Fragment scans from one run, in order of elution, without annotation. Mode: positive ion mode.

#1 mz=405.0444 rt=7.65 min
- major (15-100%): 97.030
- minor (0-15%): 222.036 184.079 227.073 69.033 86.099 104.108 162.957 113.040 168.050 209.065

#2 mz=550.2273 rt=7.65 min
- major (15-100%): 367.154 104.109 184.079
- minor (0-15%): 177.040 421.104

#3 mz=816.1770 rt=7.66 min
- major (15-100%): 367.151 816.170 389.143 184.079
- minor (0-15%): 104.108 469.116 86.102 79.002 307.849 366.018 428.051 447.210 582.879 585.188 626.077 673.945 755.213 798.147 798.337 268.220 270.305 272.142 275.724 283.172 285.169 286.866 287.161 287.292 287.854 427.810 431.276 433.435 433.833 436.069 436.727 442.053

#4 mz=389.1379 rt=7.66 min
- major (15-100%): 206.065 146.984 104.111
- minor (0-15%): 152.055 86.099 225.127 128.073 122.075 268.052 273.157 71.088

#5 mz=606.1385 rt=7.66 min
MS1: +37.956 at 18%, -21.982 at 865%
- major (15-100%): 606.142 477.095
- minor (0-15%): 206.067 506.124 278.084 333.032 377.076 531.095 588.136 104.110 146.984 152.069 168.081 184.081 296.103 321.848 362.061 370.863 420.075 604.288 166.079 185.065 202.950 204.092 225.131 233.014 235.964 237.173 238.764 252.060 255.003 273.150 281.130 282.234 282.741 291.298

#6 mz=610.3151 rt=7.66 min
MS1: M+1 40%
- major (15-100%): 184.080 215.144 355.086 187.153 606.148
- minor (0-15%): 221.088 281.068 344.196 557.789 86.099 106.051 110.084 206.065 217.086 258.118 288.778 367.165 383.995 400.992 415.067 451.222 477.101 514.266 601.311 601.828 207.032 209.901 355.716 361.229 363.174 363.895 368.151 369.093 371.115 380.004 380.213

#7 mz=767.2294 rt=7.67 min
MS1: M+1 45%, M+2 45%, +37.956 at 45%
- major (15-100%): 184.081

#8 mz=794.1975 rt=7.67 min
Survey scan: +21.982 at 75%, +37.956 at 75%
- major (15-100%): 367.151
- minor (0-15%): 184.080 104.111 368.164 86.096 136.100 237.955 372.399 389.149 428.051 552.309 745.113 186.058 187.072 188.019 189.132 223.758 227.953 228.977 230.046 232.026 234.055 237.084 239.851 244.290 247.817 251.002 407.463 410.757 416.253 421.698 435.134 455.798 457.994 543.670 567.285

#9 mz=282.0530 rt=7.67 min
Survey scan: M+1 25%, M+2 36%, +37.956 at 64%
- major (15-100%): 162.954 104.112 184.080
- minor (0-15%): 86.103 118.926 42.935 60.083 84.046 85.029 125.007 180.966 226.153 71.077 74.017 90.010 99.081 102.061 103.092 128.005 136.059 138.969 144.082 148.125 161.084 165.793 168.107 178.948 210.125 216.910 222.030 222.981

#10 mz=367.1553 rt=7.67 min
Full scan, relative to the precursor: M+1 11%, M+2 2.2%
- major (15-100%): 184.081 104.111
- minor (0-15%): 86.099 125.005

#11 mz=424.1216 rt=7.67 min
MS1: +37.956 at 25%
- major (15-100%): 184.080
- minor (0-15%): 104.110 86.099 259.049 192.037 125.003 214.024

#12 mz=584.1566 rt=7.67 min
- major (15-100%): 455.111 305.038 509.116 584.155 380.076 231.055 211.029 235.030 355.088 277.059 434.091 177.040
- minor (0-15%): 279.079 406.091 437.100 170.053 265.042 259.040 227.078 130.050 204.040 280.049 362.071 491.121 566.138 340.076 352.084 409.098 446.087 205.021 261.064 388.077 463.115 464.099 567.148 147.081

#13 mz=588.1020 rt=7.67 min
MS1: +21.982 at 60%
- major (15-100%): 184.081
- minor (0-15%): 509.126 305.035 455.108 584.145 513.113 211.027 355.083 380.081 405.109 86.096 204.046 235.028 265.033 269.965 277.061 279.081 334.079 367.154 383.230 389.773 406.091 434.073 459.116

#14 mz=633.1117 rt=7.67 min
- major (15-100%): 184.080
- minor (0-15%): 86.096 104.110 206.067 286.036 633.112 226.951 235.061 572.126 615.056 177.890 178.817 222.021 237.294 238.193 245.757 250.087 252.750 268.842 274.729 276.304 283.777 287.087 289.739 497.115 497.492 498.040 500.266 500.804 502.211 509.119 512.079 515.117 515.500 528.821 535.138

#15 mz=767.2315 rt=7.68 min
- major (15-100%): 184.080
- minor (0-15%): 159.808 723.362 767.233

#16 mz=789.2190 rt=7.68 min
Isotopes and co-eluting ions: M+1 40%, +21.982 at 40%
- major (15-100%): 789.231 206.059 184.080
- minor (0-15%): 767.432 86.102 169.138 352.218 408.090 488.843 523.865 606.117 636.891 670.939 171.950 173.855 189.993 191.080 204.858 205.069 233.091 273.240 275.078 292.102 296.962 302.911 307.694 308.676 312.158 316.750 477.340 480.434 487.555 617.729 623.695 630.692 631.624

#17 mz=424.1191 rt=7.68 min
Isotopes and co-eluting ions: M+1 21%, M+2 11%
- major (15-100%): 259.049 192.038 214.023 349.083 260.031 156.018
- minor (0-15%): 277.060 295.071 241.034 174.027 232.038 130.051 231.052 162.029 84.046 175.014 186.029 213.036 97.030 258.057 190.020 297.061 140.020 278.044 331.070 303.076 114.004

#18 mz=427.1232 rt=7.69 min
- major (15-100%): 244.050 350.034 368.045
- minor (0-15%): 86.099 409.112 427.120 72.083 104.108 184.972

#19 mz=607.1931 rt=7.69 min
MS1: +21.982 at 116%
- major (15-100%): 184.081
- minor (0-15%): 244.052

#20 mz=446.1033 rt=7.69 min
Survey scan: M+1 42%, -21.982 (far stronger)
- major (15-100%): 317.050 279.073 278.083 401.087 221.063 296.102
- minor (0-15%): 104.109 251.079 428.000 167.046 177.073 184.089 260.029 330.091 371.065 389.084 72.082 152.032 157.911 172.992 204.001 206.064 228.056 344.002 383.061 429.086 65.936 137.059 138.114 150.139 151.930 153.917 154.079 163.990 166.157 245.047

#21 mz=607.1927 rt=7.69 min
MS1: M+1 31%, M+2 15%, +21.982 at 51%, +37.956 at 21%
- major (15-100%): 184.079

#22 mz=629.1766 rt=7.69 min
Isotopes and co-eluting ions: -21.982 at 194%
- major (15-100%): 206.060 184.079
- minor (0-15%): 146.986 104.106

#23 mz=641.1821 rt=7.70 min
- major (15-100%): 641.177 512.128 566.136 206.060 437.093 362.060 231.057 355.085 409.097 538.139 543.118 184.085 211.034 367.145 484.134
- minor (0-15%): 79.968 145.073 177.036 196.126 227.066 235.034 269.159 279.921 334.086 336.103 342.383 397.980 442.667 491.101 494.132 554.252 569.351 572.605 613.195 623.142 625.541

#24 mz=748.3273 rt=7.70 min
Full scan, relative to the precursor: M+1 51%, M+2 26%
- major (15-100%): 528.215 204.090 366.152 546.228 731.311 168.074 184.079 384.179 730.339 126.064 185.099
- minor (0-15%): 104.106 222.113 569.240 650.097 70.067 138.059 174.075 186.077 203.109 206.066 221.119 224.747 242.156 293.756 334.243 352.280 367.166 438.985 527.230 530.288 641.205 646.315 679.391 731.106 249.238

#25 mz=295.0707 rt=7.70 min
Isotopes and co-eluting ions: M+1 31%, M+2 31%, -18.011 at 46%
- major (15-100%): 184.081 104.114 60.955 84.048 86.103 92.864 101.063 105.114 120.078 129.114 143.984 174.023 192.036 192.871 201.225 216.087 242.901 265.925 273.998 182.113 182.794 185.045 186.991 190.014 195.829 196.865 197.121 203.183 205.913 207.127 212.265 216.908 217.262 219.011 219.120 219.228

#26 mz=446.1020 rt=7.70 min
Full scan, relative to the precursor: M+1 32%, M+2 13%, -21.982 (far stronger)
- major (15-100%): 446.104 317.053 279.069 278.081 401.084
- minor (0-15%): 167.048 184.077 221.063 296.098 389.081 428.012 104.111 172.996 177.068 185.080 206.070 251.077 260.034 330.089 98.992 107.048 136.005 146.878 146.993 191.004 203.049 211.043 228.233 229.189 242.019 247.120 297.163 298.992 299.868 300.031 308.031

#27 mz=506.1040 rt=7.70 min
- major (15-100%): 136.067 184.077 317.050 86.096 97.031 104.111 179.053 389.142 398.255 409.265 429.022 446.107 487.976 488.082
- minor (0-15%): 132.899 134.040 141.133 162.896 164.111 165.965 180.939 182.891 185.089 202.803 206.044 208.961 247.947 253.929 258.272 276.270 278.074 279.078 282.025 282.793 285.081 306.130

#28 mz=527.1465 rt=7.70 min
- major (15-100%): 206.060
- minor (0-15%): 184.079 104.112 146.987 65.038 136.069 395.095

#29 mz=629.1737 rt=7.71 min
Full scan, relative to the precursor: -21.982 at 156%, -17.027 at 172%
- major (15-100%): 206.062 184.083
- minor (0-15%): 629.178 146.986

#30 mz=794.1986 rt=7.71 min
- major (15-100%): 367.153 184.077
- minor (0-15%): 104.112 206.058 214.242 450.040 598.009 734.386 216.004 217.913 219.969 229.136 231.230 236.221 241.254 241.844 252.259 253.940 327.746 338.688 338.907 342.180 352.824 356.126 359.761 361.125 362.932 364.036 368.177 385.812 396.230 404.715 406.283 406.892 422.928 435.318

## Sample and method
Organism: Homo sapiens
MS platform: ABI Sciex 6600 TripleTOF
Strain: MCF-7
Material: breast cancer cells
Genotype: wild type
Sample: chromatography: Reversed phase; ACQUITY UPLC BEH Amide (100 x 2.1mm,1.7um)
Title: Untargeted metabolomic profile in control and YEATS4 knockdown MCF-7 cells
